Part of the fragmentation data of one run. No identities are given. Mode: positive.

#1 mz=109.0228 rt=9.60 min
<peaks>
67.055,89;
67.977,35;
68.050,100;
87.004,65;
90.949,47
</peaks>

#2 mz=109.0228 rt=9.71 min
<peaks>
67.055,71;
68.050,100;
72.938,81;
81.070,45;
86.007,47;
87.004,75;
90.949,53
</peaks>

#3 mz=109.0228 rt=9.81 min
<peaks>
56.894,36;
67.055,100;
68.050,96;
69.084,53;
71.941,73;
72.938,51;
87.005,47
</peaks>

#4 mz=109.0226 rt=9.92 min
<peaks>
67.055,100;
68.050,55;
69.006,38;
72.938,54;
75.031,34;
87.005,45;
95.015,43
</peaks>

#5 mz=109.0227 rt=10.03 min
<peaks>
52.019,35;
66.097,31;
67.055,78;
68.050,100;
70.942,34;
72.938,56;
87.005,70
</peaks>

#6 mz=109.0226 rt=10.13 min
<peaks>
66.007,52;
67.055,100;
68.050,69
</peaks>

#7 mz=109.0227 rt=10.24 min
<peaks>
67.055,100;
68.050,66;
70.942,37;
72.938,67;
81.070,56;
87.005,46
</peaks>

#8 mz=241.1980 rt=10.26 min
<peaks>
54.042,2;
55.055,2;
62.990,3;
75.027,39;
79.054,2;
93.037,100;
95.016,3;
109.101,2;
115.058,5;
116.053,26;
200.201,5;
241.198,32
</peaks>

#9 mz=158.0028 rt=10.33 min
<peaks>
55.935,4;
58.066,4;
78.998,16;
97.008,69;
106.992,42;
118.950,3;
120.024,11;
125.003,100;
130.008,14;
141.018,8;
148.019,14;
158.002,3
</peaks>

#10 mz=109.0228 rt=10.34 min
<peaks>
67.055,61;
68.050,100;
69.967,38;
72.938,53;
87.005,55
</peaks>

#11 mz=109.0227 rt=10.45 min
<peaks>
67.055,66;
68.050,76;
71.941,49;
72.938,98;
81.892,39;
87.005,100;
106.918,38
</peaks>

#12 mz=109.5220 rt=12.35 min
<peaks>
56.290,36;
69.217,77;
72.938,100;
84.867,38
</peaks>

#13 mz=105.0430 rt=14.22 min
<peaks>
50.005,5;
61.085,15;
64.017,100;
69.067,10
</peaks>

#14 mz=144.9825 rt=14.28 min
<peaks>
62.930,65;
103.956,16;
104.036,3;
121.967,100;
144.983,18
</peaks>

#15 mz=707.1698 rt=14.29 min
<peaks>
57.071,14;
68.986,10;
79.037,5;
86.097,11;
91.058,10;
124.902,5;
184.074,16;
327.079,7;
439.204,6;
495.266,11;
707.172,100
</peaks>

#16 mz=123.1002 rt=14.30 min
<peaks>
67.543,3;
83.061,2;
123.100,100
</peaks>

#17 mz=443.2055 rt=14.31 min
<peaks>
75.106,3;
86.097,5;
142.939,18;
323.254,4;
443.206,100
</peaks>

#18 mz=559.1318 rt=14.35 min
<peaks>
67.055,2;
183.813,2;
272.277,2;
315.687,2;
559.133,100
</peaks>

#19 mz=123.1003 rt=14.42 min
<peaks>
52.021,1;
80.059,1;
83.061,2;
123.101,100
</peaks>

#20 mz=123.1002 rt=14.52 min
<peaks>
80.058,1;
82.053,1;
82.066,1;
83.061,2;
123.100,100
</peaks>

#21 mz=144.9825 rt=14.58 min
<peaks>
62.930,55;
68.972,4;
80.908,2;
85.952,3;
103.956,15;
121.967,100;
144.983,27
</peaks>

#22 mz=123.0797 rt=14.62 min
<peaks>
71.040,19;
82.053,100;
83.061,39;
84.028,18
</peaks>

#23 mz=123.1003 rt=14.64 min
<peaks>
81.071,1;
82.053,8;
83.061,2;
123.100,100
</peaks>

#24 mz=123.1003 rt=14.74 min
<peaks>
80.059,1;
82.053,6;
83.061,3;
123.100,100
</peaks>

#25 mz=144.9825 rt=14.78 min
<peaks>
62.930,65;
103.956,14;
121.967,100;
144.983,30
</peaks>

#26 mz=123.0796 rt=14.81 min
<peaks>
82.053,38;
82.066,52;
82.074,22;
83.061,100
</peaks>

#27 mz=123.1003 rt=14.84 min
<peaks>
82.066,1;
83.061,3;
123.100,100
</peaks>

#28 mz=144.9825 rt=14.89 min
<peaks>
62.930,63;
103.956,13;
121.967,100;
144.983,27
</peaks>

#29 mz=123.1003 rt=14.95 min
<peaks>
82.053,2;
83.061,2;
123.100,100
</peaks>

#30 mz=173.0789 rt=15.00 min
<peaks>
86.097,8;
90.977,21;
132.081,15;
145.098,8;
159.105,11;
167.161,6;
173.079,100
</peaks>

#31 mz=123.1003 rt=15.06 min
<peaks>
80.058,1;
82.053,3;
82.066,1;
83.061,3;
123.100,100
</peaks>

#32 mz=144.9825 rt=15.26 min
<peaks>
62.930,54;
103.957,13;
121.967,100;
144.983,24
</peaks>

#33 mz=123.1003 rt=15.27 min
<peaks>
80.058,1;
82.053,26;
83.057,1;
83.061,3;
123.100,100
</peaks>

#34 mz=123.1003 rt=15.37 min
<peaks>
54.043,1;
79.997,1;
80.058,1;
82.053,1;
82.066,1;
83.061,1;
123.100,100
</peaks>

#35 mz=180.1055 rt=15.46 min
<peaks>
57.936,3;
60.082,33;
78.986,2;
96.996,36;
115.006,1;
116.972,7;
120.012,8;
139.988,7;
180.105,100
</peaks>

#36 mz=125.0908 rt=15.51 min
<peaks>
51.300,7;
62.861,6;
69.377,7;
72.459,6;
90.390,7;
96.717,12;
102.052,5;
119.234,6;
125.091,100
</peaks>

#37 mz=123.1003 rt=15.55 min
<peaks>
58.049,1;
64.020,1;
68.971,1;
82.066,1;
83.061,2;
123.100,100
</peaks>

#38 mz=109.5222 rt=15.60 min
<peaks>
50.529,77;
53.228,71;
59.672,84;
69.580,100;
84.214,65;
103.625,80
</peaks>

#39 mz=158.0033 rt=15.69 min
<peaks>
55.935,26;
69.065,3;
72.938,4;
74.938,4;
76.934,6;
78.998,17;
86.097,3;
97.008,61;
106.993,49;
112.113,4;
115.965,2;
117.960,7;
120.024,8;
125.003,100;
128.951,8;
130.008,13;
135.946,3;
135.971,2;
141.019,3;
146.962,5;
148.019,16;
158.003,3
</peaks>

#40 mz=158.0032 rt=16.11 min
<peaks>
55.935,79;
71.930,3;
72.938,12;
76.934,3;
78.998,15;
88.969,7;
89.941,3;
90.948,9;
97.008,55;
105.936,2;
106.993,44;
107.951,5;
117.960,5;
125.003,100;
125.961,6;
128.951,23;
130.008,4;
135.946,12;
141.018,3;
146.962,13;
148.019,4;
153.956,7
</peaks>

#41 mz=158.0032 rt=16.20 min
<peaks>
55.935,74;
70.943,2;
71.930,2;
72.938,13;
76.934,3;
78.998,14;
88.969,5;
89.941,2;
90.948,9;
97.008,59;
106.993,44;
107.951,5;
111.969,5;
117.960,4;
125.003,100;
125.962,5;
128.951,20;
135.945,10;
141.018,4;
146.962,13;
148.019,3;
153.956,10
</peaks>

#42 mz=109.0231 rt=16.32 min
<peaks>
53.940,6;
55.935,12;
67.055,9;
70.943,17;
71.009,2;
71.930,6;
71.941,3;
72.938,50;
77.002,3;
78.000,9;
86.007,37;
87.005,100;
88.953,9;
89.941,3;
90.948,26;
95.012,6;
96.010,18
</peaks>

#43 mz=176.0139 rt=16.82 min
<peaks>
55.935,46;
70.959,3;
72.938,7;
74.061,3;
78.998,10;
88.969,9;
90.948,6;
97.008,48;
102.056,4;
106.993,47;
107.951,6;
125.003,100;
125.961,6;
128.951,29;
130.065,2;
135.946,14;
146.962,20;
148.019,3;
153.956,9;
158.003,25;
158.962,6;
176.013,11
</peaks>

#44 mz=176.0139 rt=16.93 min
<peaks>
55.935,47;
70.959,3;
72.938,9;
78.998,11;
88.969,8;
90.949,7;
97.008,45;
102.056,3;
105.935,2;
106.993,45;
107.951,4;
125.003,100;
125.962,5;
128.951,30;
130.009,2;
135.946,14;
146.962,21;
148.018,2;
153.956,9;
158.003,25;
158.962,6;
176.014,14
</peaks>

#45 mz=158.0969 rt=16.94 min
<peaks>
53.039,3;
54.948,5;
55.935,69;
70.943,8;
72.938,14;
78.998,14;
88.953,4;
88.969,6;
90.948,9;
97.008,61;
106.993,44;
107.951,5;
111.969,13;
125.003,100;
125.961,6;
128.951,18;
129.979,5;
135.946,10;
141.018,3;
146.962,14;
153.956,8;
158.097,42
</peaks>

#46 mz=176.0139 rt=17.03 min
<peaks>
55.935,45;
70.959,3;
72.938,8;
78.998,10;
88.969,8;
90.948,7;
97.008,44;
102.056,3;
106.993,46;
107.951,5;
120.024,2;
125.003,100;
125.962,6;
128.951,33;
135.946,14;
146.962,23;
148.019,4;
153.956,8;
158.003,26;
158.962,4;
176.014,13
</peaks>

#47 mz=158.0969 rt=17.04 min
<peaks>
53.040,4;
54.948,5;
55.935,64;
70.943,10;
72.938,10;
78.998,14;
88.953,4;
88.969,5;
90.949,7;
97.008,65;
106.993,46;
107.951,5;
111.969,15;
125.003,100;
125.961,6;
128.951,22;
129.979,6;
135.946,12;
141.018,4;
146.962,16;
153.956,7;
158.097,42
</peaks>

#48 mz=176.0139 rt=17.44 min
<peaks>
55.935,48;
70.959,4;
72.938,8;
78.998,9;
88.969,8;
90.948,6;
97.008,46;
102.056,3;
106.993,46;
107.951,5;
125.003,100;
125.961,8;
128.951,32;
130.066,2;
135.946,16;
146.962,21;
148.019,3;
153.956,10;
158.003,22;
158.961,6;
176.014,12
</peaks>

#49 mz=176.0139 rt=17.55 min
<peaks>
55.935,44;
70.959,3;
72.938,7;
78.998,8;
88.969,9;
90.948,8;
97.008,44;
102.056,3;
106.993,45;
107.951,4;
125.003,100;
125.961,7;
128.951,25;
135.946,12;
146.962,22;
148.019,2;
153.956,7;
158.003,22;
158.962,5;
176.014,11
</peaks>

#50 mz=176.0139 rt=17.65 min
<peaks>
55.935,44;
70.959,3;
71.930,2;
72.938,8;
78.998,11;
88.969,11;
90.949,5;
97.008,51;
102.056,4;
106.993,51;
107.951,4;
125.003,100;
125.962,7;
128.951,27;
130.008,2;
135.946,17;
146.962,22;
148.019,3;
153.956,10;
158.003,27;
158.962,7;
176.014,13
</peaks>

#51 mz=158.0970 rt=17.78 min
<peaks>
53.040,6;
54.948,5;
55.935,61;
70.943,13;
72.938,11;
78.998,14;
88.953,5;
88.969,5;
90.948,6;
97.008,65;
106.993,43;
107.951,4;
111.969,19;
125.003,100;
125.962,4;
128.951,18;
129.979,7;
135.946,10;
141.018,6;
146.962,13;
153.956,7;
158.097,47
</peaks>

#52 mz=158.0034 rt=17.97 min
<peaks>
53.040,6;
54.948,5;
55.935,40;
70.943,9;
72.938,7;
78.998,12;
88.953,5;
88.969,3;
90.948,4;
95.050,4;
97.008,63;
106.993,47;
107.951,3;
111.969,19;
125.003,100;
125.962,3;
128.951,10;
129.979,7;
135.946,7;
141.019,3;
146.962,11;
153.957,5
</peaks>

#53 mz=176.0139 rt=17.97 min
<peaks>
55.935,43;
70.959,3;
71.930,2;
72.938,7;
78.998,9;
88.969,8;
90.949,6;
97.008,48;
106.993,48;
107.951,5;
125.003,100;
125.961,7;
128.951,26;
130.008,2;
135.946,12;
146.962,18;
153.956,8;
158.003,26;
158.961,4;
176.014,14
</peaks>

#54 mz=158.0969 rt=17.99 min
<peaks>
53.040,7;
54.948,7;
55.935,59;
70.943,12;
72.938,9;
78.998,14;
88.953,6;
88.969,5;
90.948,7;
95.050,4;
97.008,62;
106.993,47;
111.969,18;
125.003,100;
125.962,5;
128.951,16;
129.979,8;
135.946,9;
141.018,5;
146.962,12;
153.957,6;
158.097,50
</peaks>

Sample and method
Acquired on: Q Exactive
Preparation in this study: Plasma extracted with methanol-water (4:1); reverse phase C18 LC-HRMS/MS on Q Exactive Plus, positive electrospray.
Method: C18 positive, Q Exactive Plus
Run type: pooled QC
Project: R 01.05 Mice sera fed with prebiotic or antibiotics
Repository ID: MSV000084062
